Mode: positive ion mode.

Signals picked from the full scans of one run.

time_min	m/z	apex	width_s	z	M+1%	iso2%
2.44	169.053	6.0e1	4	-	-	-
2.44	187.058	4.2e1	3	-	-	-
2.44	120.084	1.4e1	11	-	-	-
2.45	158.003	2.2e1	5	-	-	-
2.45	389.192	1.7e1	5	-	-	-
2.47	130.971	5.8e1	6	-	-	-
2.49	348.162	2.3e1	5	-	-	-
2.51	219.965	9.0e1	3	-	-	-
2.51	321.029	8.4e1	2	-	-	-
2.51	350.986	7.6e1	4	-	-	-
2.51	279.093	6.3e1	2	-	-	-
2.51	247.959	6.1e1	5	-	-	-
2.51	189.951	4.6e1	4	-	-	-
2.51	171.028	3.6e1	3	-	-	-
2.51	338.095	2.5e1	5	-	-	-
2.51	185.979	2.1e1	3	-	-	-
2.51	127.983	1.6e1	3	-	-	-
2.54	534.191	2.4e1	3	-	-	-
2.55	149.061	7.0e1	3	-	-	-
2.55	103.060	6.3e1	3	-	-	-
2.55	452.153	3.7e1	5	-	-	-
2.59	745.323	4.4e1	6	1	35	-
2.60	128.957	5.8e1	14	-	-	-
2.60	338.089	4.9e1	5	-	-	-
2.61	130.971	6.2e1	11	-	-	-
2.61	206.045	3.1e1	3	-	-	-
2.62	368.079	6.7e1	3	-	-	-
2.62	112.967	1.7e1	4	-	-	-
2.64	317.174	4.7e1	3	-	-	-
2.64	169.051	3.5e1	3	-	-	-
2.64	422.144	3.1e1	3	-	-	-
2.64	137.028	2.5e1	4	-	-	-
2.64	252.066	2.4e1	3	-	-	-
2.64	200.135	2.2e1	3	-	-	-
2.65	383.990	2.3e1	3	-	-	-
2.65	157.132	2.0e1	4	-	-	-
2.65	213.152	1.7e1	3	-	-	-
2.66	155.037	4.9e1	4	-	-	-
2.66	261.037	4.8e1	3	-	-	-
2.66	217.102	2.6e1	2	-	-	-
2.66	132.110	1.5e1	5	-	-	-
2.66	195.124	3.4e1	3	-	-	-
2.68	158.001	3.1e1	5	-	-	-
2.69	141.964	5.9e1	6	-	-	-
2.70	405.140	1.5e1	5	-	-	-
2.71	158.078	1.7e1	3	-	-	-
2.71	404.131	7.4e1	3	-	-	-
2.73	186.955	2.7e1	7	-	-	-
2.74	113.969	7.8e1	77	-	-	-
2.74	201.119	3.0e1	4	-	-	-
2.74	114.975	1.9e1	9	-	-	-
2.74	111.987	1.7e1	15	-	-	-
2.75	111.024	2.2e1	18	-	-	-
2.75	115.970	1.7e1	5	-	-	-
2.76	279.128	4.6e1	4	-	-	-
2.77	120.086	1.5e1	5	-	-	-
2.78	243.131	5.0e1	3	-	-	-
2.78	158.005	2.6e1	5	-	-	-
2.78	157.137	2.3e1	3	-	-	-
2.78	159.032	2.2e1	2	-	-	-
2.82	186.960	2.8e1	7	-	-	-
2.86	132.107	5.0e1	3	-	-	-
2.86	259.038	3.7e1	4	-	-	-
2.87	143.122	1.5e1	3	-	-	-
2.88	189.123	5.0e1	3	-	-	-
2.88	145.930	1.5e1	4	-	-	-
2.89	141.965	4.7e1	5	-	-	-
2.89	186.953	2.9e1	6	-	-	-
2.93	335.101	6.3e1	4	-	-	-
2.93	135.106	5.2e1	3	-	-	-
2.93	342.193	3.2e1	2	-	-	-
2.93	243.130	7.8e1	4	-	-	-
2.93	314.176	4.1e1	2	-	-	-
2.93	320.124	2.1e1	5	-	-	-
2.93	470.117	1.9e1	4	-	-	-
2.94	114.974	1.7e1	27	-	-	-
2.96	332.204	3.6e1	3	-	-	-
2.97	128.956	5.6e1	19	-	-	-
2.97	359.209	2.9e1	4	-	-	-
3.01	141.962	6.5e1	10	-	-	-
3.02	757.135	2.8e1	9	-	-	-
3.02	111.992	1.6e1	5	-	-	-
3.04	314.086	2.8e1	3	-	-	-
3.04	136.065	2.4e1	3	-	-	-
3.05	302.195	3.8e1	3	-	-	-
3.05	206.044	2.1e1	3	-	-	-
3.07	326.198	1.5e1	4	-	-	-
3.08	197.997	4.7e1	3	-	-	-
3.09	450.122	3.7e1	5	-	-	-
3.11	116.073	1.5e1	7	-	-	-
3.13	158.005	3.4e1	7	-	-	-
3.13	154.994	1.5e1	8	-	-	-
3.14	309.139	3.3e1	4	-	-	-
3.15	130.970	6.4e1	40	-	-	-
3.15	700.117	3.9e1	2	-	-	-
3.16	141.965	5.2e1	9	-	-	-
3.17	128.957	5.7e1	4	-	-	-
3.19	261.138	2.0e1	3	-	-	-
3.19	102.020	1.8e1	18	-	-	-
3.19	130.009	1.4e1	3	-	-	-
3.20	146.064	5.1e1	2	-	-	-
3.21	594.167	4.2e1	2	-	-	-
3.21	420.117	3.4e1	8	-	-	-
3.22	207.065	4.7e1	3	-	-	-
3.22	140.051	3.6e1	3	-	-	-
3.22	441.997	3.1e1	2	-	-	-
3.23	483.022	6.6e1	3	-	-	-
3.23	411.066	4.1e1	3	-	-	-
3.23	443.005	3.9e1	3	-	-	-
3.23	231.059	2.7e1	3	-	-	-
3.23	597.121	2.1e1	3	-	-	-
3.24	166.085	2.4e1	5	-	-	-
3.25	599.123	3.5e1	4	-	-	-
3.25	115.082	2.8e1	3	-	-	-
3.26	112.966	1.5e1	4	-	-	-
3.26	158.003	3.2e1	13	-	-	-
3.28	728.145	1.7e1	5	-	-	-
3.30	338.074	3.9e1	3	-	-	-
3.31	141.966	4.3e1	5	-	-	-
3.32	171.066	5.0e1	3	-	-	-
3.32	436.132	2.3e1	3	-	-	-
3.32	394.185	1.8e1	2	-	-	-
3.32	513.028	4.7e1	2	-	-	-
3.33	261.136	8.2e1	3	-	-	-
3.33	186.957	3.5e1	22	-	-	-
3.34	757.159	9.2e1	3	-	-	-
3.34	727.154	3.5e1	5	-	-	-
3.34	516.260	1.6e1	3	-	-	-
3.35	141.961	5.0e1	8	-	-	-
3.35	232.164	3.9e1	3	-	-	-
3.35	111.022	2.3e1	4	-	-	-
3.36	263.136	4.5e1	3	-	-	-
3.37	169.981	1.6e1	5	-	-	-
3.37	321.100	1.6e1	5	-	-	-
3.38	743.139	3.6e1	3	-	-	-
3.38	145.088	2.1e1	3	-	-	-
3.39	114.096	1.7e1	3	-	-	-
3.40	186.956	2.9e1	4	-	-	-
3.40	433.193	2.3e1	6	-	-	-
3.41	599.120	8.2e1	5	-	-	-
3.41	551.883	4.6e1	3	3	86	-
3.41	295.161	2.1e1	5	-	-	-
3.41	111.984	1.6e1	5	-	-	-
3.43	145.933	1.4e1	3	-	-	-
3.43	128.957	5.3e1	17	-	-	-
3.43	102.015	1.5e1	4	-	-	-
3.44	193.084	1.4e1	3	-	-	-
3.45	147.049	2.1e1	4	-	-	-
3.45	130.011	1.6e1	7	-	-	-
3.46	788.163	5.4e1	3	-	-	-
3.48	279.133	7.0e1	2	-	-	-
3.48	757.133	2.4e1	7	-	-	-
3.49	583.135	5.5e1	4	-	-	-
3.49	114.977	1.7e1	10	-	-	-
3.50	141.965	5.1e1	9	-	-	-
3.50	158.007	3.0e1	10	-	-	-
3.50	582.123	2.3e1	3	-	-	-
3.51	375.207	2.0e1	3	-	-	-
3.53	186.955	3.2e1	4	-	-	-
3.53	145.938	1.6e1	5	-	-	-
3.53	110.022	1.4e1	10	-	-	-
3.53	727.136	2.6e1	5	-	-	-
3.55	347.117	7.9e1	3	-	-	-
3.55	117.097	4.5e1	3	-	-	-
3.55	263.128	2.6e1	3	-	-	-
3.56	743.158	7.2e1	4	-	-	-
3.56	127.080	5.3e1	3	-	-	-
3.56	440.180	2.2e1	3	-	-	-
3.57	457.085	4.3e1	7	-	-	-
3.57	162.022	2.0e1	3	-	-	-
3.59	436.149	4.9e1	5	-	-	-
3.59	147.044	1.9e1	3	-	-	-
3.59	681.035	6.3e1	3	-	-	-
3.59	603.093	5.6e1	4	-	-	-
3.59	580.837	4.7e1	4	-	-	-
3.60	608.571	7.4e1	3	-	-	-
3.60	634.017	6.6e1	4	2	43	-
3.60	680.021	5.5e1	4	-	-	-
3.60	580.621	3.0e1	4	-	-	-
3.60	676.028	2.1e1	4	-	-	-
3.60	605.069	2.0e1	3	-	-	-
3.60	596.109	1.8e1	4	-	-	-
3.61	635.028	6.8e1	3	-	-	-
3.61	585.136	6.1e1	4	-	-	-
3.61	1193.196	2.0e1	3	-	-	-
3.61	318.027	1.9e1	6	-	-	-
3.62	693.032	7.5e1	4	-	-	-
3.62	338.534	4.1e1	3	-	-	-
3.64	436.156	6.5e1	6	-	-	-
3.64	177.055	8.2e1	4	-	-	-
3.65	130.010	1.6e1	10	-	-	-
3.66	102.020	1.7e1	9	-	-	-
3.67	393.139	2.3e1	3	-	-	-
3.69	293.110	7.1e1	3	-	-	-
3.70	147.048	3.9e1	3	-	-	-
3.70	547.088	1.4e1	6	-	-	-
3.70	263.135	3.7e1	4	-	-	-
3.71	111.988	2.1e1	12	-	-	-
3.74	606.272	1.9e1	2	-	-	-
3.75	141.964	4.8e1	12	-	-	-
3.75	128.956	5.3e1	25	-	-	-
3.77	158.007	2.7e1	10	-	-	-
3.78	452.145	6.8e1	3	-	-	-
3.80	265.149	9.0e1	4	-	-	-
3.80	607.562	7.6e1	3	-	-	-
3.80	676.036	2.7e1	2	-	-	-
3.80	1218.146	1.6e1	8	-	-	-
3.81	1744.293	2.4e1	2	-	-	-
3.81	603.093	6.7e1	6	1	43	-
3.81	177.053	2.8e1	4	-	-	-
3.81	675.047	2.6e1	5	-	-	-
3.84	406.154	6.6e1	7	-	-	-
3.84	598.116	2.2e1	5	-	-	-
3.84	351.148	2.1e1	3	-	-	-
3.85	338.534	5.1e1	6	-	-	-
3.85	634.518	2.7e1	2	-	-	-
3.86	635.027	8.6e1	3	-	-	-
3.86	1217.103	4.4e1	3	-	-	-
3.86	1794.193	3.5e1	6	-	-	-
3.87	1726.292	9.3e1	3	-	-	-
3.87	1199.126	6.5e1	2	-	-	-
3.87	207.134	4.7e1	2	-	-	-
3.87	288.182	2.7e1	3	-	-	-
3.87	1779.215	2.4e1	2	-	-	-
3.89	233.082	8.8e1	4	-	-	-
3.89	1182.113	7.0e1	3	-	-	-
3.89	591.568	4.1e1	2	-	-	-
3.89	773.153	3.0e1	7	-	-	-
3.89	1746.241	2.0e1	3	-	-	-
3.91	637.102	2.6e1	3	-	-	-
3.92	385.113	6.8e1	2	-	-	-
3.92	627.113	6.2e1	5	1	37	-
3.92	1306.099	1.7e1	3	-	-	-
3.92	667.037	6.6e1	4	-	-	-
3.92	611.846	4.8e1	2	-	-	-
3.92	1245.138	4.0e1	4	1	61	-
3.92	1243.182	3.0e1	4	-	-	-
3.92	1053.193	2.2e1	3	-	-	-
3.93	545.002	4.6e1	4	-	-	-
3.93	635.082	4.5e1	5	-	-	-
3.93	333.020	2.2e1	6	-	-	-
3.94	633.099	7.7e1	3	-	-	-
3.94	616.572	3.7e1	4	-	-	-
3.94	663.040	3.4e1	4	-	-	-
3.94	662.022	3.3e1	2	-	-	-
3.95	787.154	6.5e1	3	-	-	-
3.96	113.967	5.1e1	6	-	-	-
3.96	102.020	1.4e1	4	-	-	-
3.97	179.072	2.0e1	4	-	-	-
3.97	177.055	2.4e1	4	-	-	-
3.98	186.954	3.3e1	5	-	-	-
4.00	130.968	5.1e1	6	-	-	-
4.00	635.256	3.2e1	3	-	-	-
4.01	632.594	2.5e1	2	-	-	-
4.02	207.140	3.0e1	4	-	-	-
4.03	263.133	3.1e1	3	-	-	-
4.03	272.103	7.3e1	4	-	-	-
4.03	560.995	2.7e1	3	-	-	-
4.03	127.081	2.1e1	2	-	-	-
4.04	660.766	3.8e1	3	-	-	-
4.04	388.038	2.4e1	3	-	-	-
4.05	1182.102	5.8e1	2	-	-	-
4.05	664.033	5.1e1	3	-	-	-
4.05	451.105	3.6e1	4	-	-	-
4.05	186.960	2.6e1	3	-	-	-
4.06	452.208	7.1e1	3	-	-	-
4.06	433.078	4.2e1	4	-	-	-
4.06	570.137	3.2e1	4	-	-	-
4.07	1296.081	4.3e1	2	-	-	-
4.07	596.135	2.9e1	3	-	-	-
4.08	1071.034	7.1e1	3	-	-	-
4.08	293.058	6.1e1	3	-	-	-
4.08	699.066	4.7e1	3	-	-	-
4.08	734.999	2.6e1	3	-	-	-
4.08	361.035	2.5e1	3	-	-	-
4.08	582.116	2.0e1	6	-	-	-
4.09	422.049	2.8e1	4	-	-	-
4.11	322.164	7.8e1	2	-	-	-
4.11	840.025	5.7e1	2	-	-	-
4.12	151.040	5.0e1	3	-	-	-
4.12	471.067	3.5e1	3	-	-	-
4.14	130.007	1.6e1	7	-	-	-
4.15	619.035	9.0e1	4	1	44	-
4.15	593.095	6.4e1	5	-	-	-
4.15	777.076	1.5e1	4	-	-	-
4.16	1747.194	6.8e1	4	-	-	-
4.16	330.541	5.5e1	4	-	-	-
4.16	1748.229	4.9e1	4	-	-	-
4.16	665.033	4.8e1	4	-	-	-
4.16	591.563	4.4e1	4	-	-	-
4.16	565.683	4.1e1	3	-	-	-
4.16	659.052	3.2e1	3	-	-	-
4.17	1153.179	2.4e1	3	-	-	-
4.17	331.538	1.7e1	4	-	-	-
4.18	664.033	5.7e1	5	-	-	-
4.18	901.082	3.1e1	3	-	-	-
4.18	303.133	2.8e1	3	-	-	-
4.19	199.057	3.0e1	3	-	-	-
4.19	159.104	8.4e1	3	-	-	-
4.19	181.052	8.4e1	5	-	-	-
4.20	181.048	6.6e1	4	-	-	-
4.21	373.230	1.9e1	3	-	-	-
4.21	130.014	1.4e1	4	-	-	-
4.22	141.960	4.2e1	4	-	-	-
4.23	177.057	2.8e1	4	-	-	-
4.23	154.993	1.5e1	4	-	-	-
4.24	581.121	3.6e1	5	-	-	-
4.25	128.958	5.5e1	4	-	-	-
4.25	141.963	3.4e1	5	-	-	-
4.25	481.119	1.4e1	5	-	-	-
4.25	169.974	1.4e1	4	-	-	-
4.28	619.082	3.8e1	4	-	-	-
4.28	738.017	3.7e1	4	-	-	-
4.28	945.081	2.2e1	4	2	111	-
4.28	1240.134	1.7e1	4	-	-	-
4.29	1837.231	8.3e1	2	-	-	-
4.29	1211.200	5.4e1	4	-	-	-
4.29	1839.229	4.5e1	2	-	-	-
4.29	325.031	2.8e1	3	-	-	-
4.29	653.051	1.8e1	4	-	-	-
4.30	566.116	5.5e1	4	-	-	-
4.30	633.069	4.0e1	4	-	-	-
4.30	536.196	6.2e1	3	-	-	-
4.30	618.098	2.8e1	4	-	-	-
4.31	610.233	2.9e1	7	-	-	-
4.31	694.035	2.3e1	5	-	-	-
4.31	634.065	1.4e1	3	-	-	-
4.32	186.956	3.7e1	7	-	-	-
4.33	787.162	4.8e1	3	-	-	-
4.36	609.592	2.8e1	3	-	-	-
4.36	130.013	2.1e1	3	-	-	-
4.36	239.125	6.4e1	3	-	-	-
4.36	158.005	3.2e1	12	-	-	-
4.37	741.155	6.4e1	3	-	-	-
4.38	105.039	7.0e1	3	-	-	-
4.38	593.111	5.2e1	6	-	-	-
4.39	518.182	6.0e1	4	-	-	-
4.39	337.043	5.9e1	3	-	-	-
4.39	537.206	1.9e1	7	-	-	-
4.40	771.153	6.4e1	3	-	-	-
4.40	664.047	3.9e1	6	1	54	-
4.40	1436.172	3.1e1	3	-	-	-
4.41	143.108	2.3e1	4	-	-	-
4.41	1573.284	6.2e1	3	-	-	-
4.41	840.060	4.5e1	4	-	-	-
4.41	1271.217	4.2e1	3	-	-	-
4.41	648.110	3.8e1	4	-	-	-
4.41	1575.257	3.2e1	3	-	-	-
4.42	841.065	7.1e1	3	-	-	-
4.42	1464.164	6.0e1	3	-	-	-
4.42	785.129	5.3e1	4	1	77	-
4.42	373.228	4.6e1	3	-	-	-
4.42	1466.186	4.3e1	3	-	-	-
4.42	802.134	4.1e1	3	1	59	-
4.42	1305.149	3.6e1	3	-	-	-
4.42	1927.273	3.4e1	2	-	-	-
4.42	652.083	3.2e1	3	-	-	-
4.42	623.108	2.4e1	5	-	-	-
4.43	219.095	5.8e1	3	-	-	-
4.43	680.043	5.3e1	4	-	-	-
4.43	842.058	3.2e1	3	-	-	-
4.43	657.111	2.5e1	5	-	-	-
4.43	872.436	1.8e1	2	-	-	-
4.44	624.118	5.5e1	5	-	-	-
4.45	580.138	3.0e1	3	-	-	-
4.46	804.360	3.0e1	3	-	-	-
4.47	249.107	7.1e1	3	-	-	-
4.48	346.218	4.4e1	4	-	-	-
4.48	612.130	3.8e1	4	-	-	-
4.49	737.024	6.7e1	5	3	67	-
4.49	581.130	2.8e1	4	-	-	-
4.49	154.982	2.1e1	3	-	-	-
4.50	186.955	3.4e1	7	-	-	-
4.51	611.123	9.0e1	18	-	-	-
4.52	565.116	3.7e1	6	-	-	-
4.53	597.142	4.8e1	3	-	-	-
4.56	711.117	2.7e1	5	-	-	-
4.57	612.123	2.7e1	8	-	-	-
4.57	112.021	1.5e1	13	-	-	-
4.58	789.144	3.2e1	4	-	-	-
4.58	159.965	1.4e1	5	-	-	-
4.60	316.212	4.7e1	4	-	-	-
4.60	169.976	1.7e1	6	-	-	-
4.61	462.242	3.3e1	3	-	-	-
4.61	111.989	1.7e1	4	-	-	-
4.61	489.230	1.4e1	3	-	-	-
4.62	581.116	8.4e1	4	-	-	-
4.62	363.130	6.1e1	4	-	-	-
4.62	356.217	5.2e1	3	-	-	-
4.63	163.135	6.6e1	2	-	-	-
4.63	607.119	3.1e1	4	-	-	-
4.63	591.099	3.1e1	3	-	-	-
4.63	671.138	2.3e1	3	-	-	-
4.64	233.075	6.4e1	3	-	-	-
4.64	193.082	5.8e1	3	-	-	-
4.64	611.120	5.4e1	3	-	-	-
4.65	312.117	8.6e1	3	-	-	-
4.65	759.154	6.9e1	3	-	-	-
4.65	369.100	6.0e1	3	-	-	-
4.66	521.158	7.1e1	3	-	-	-
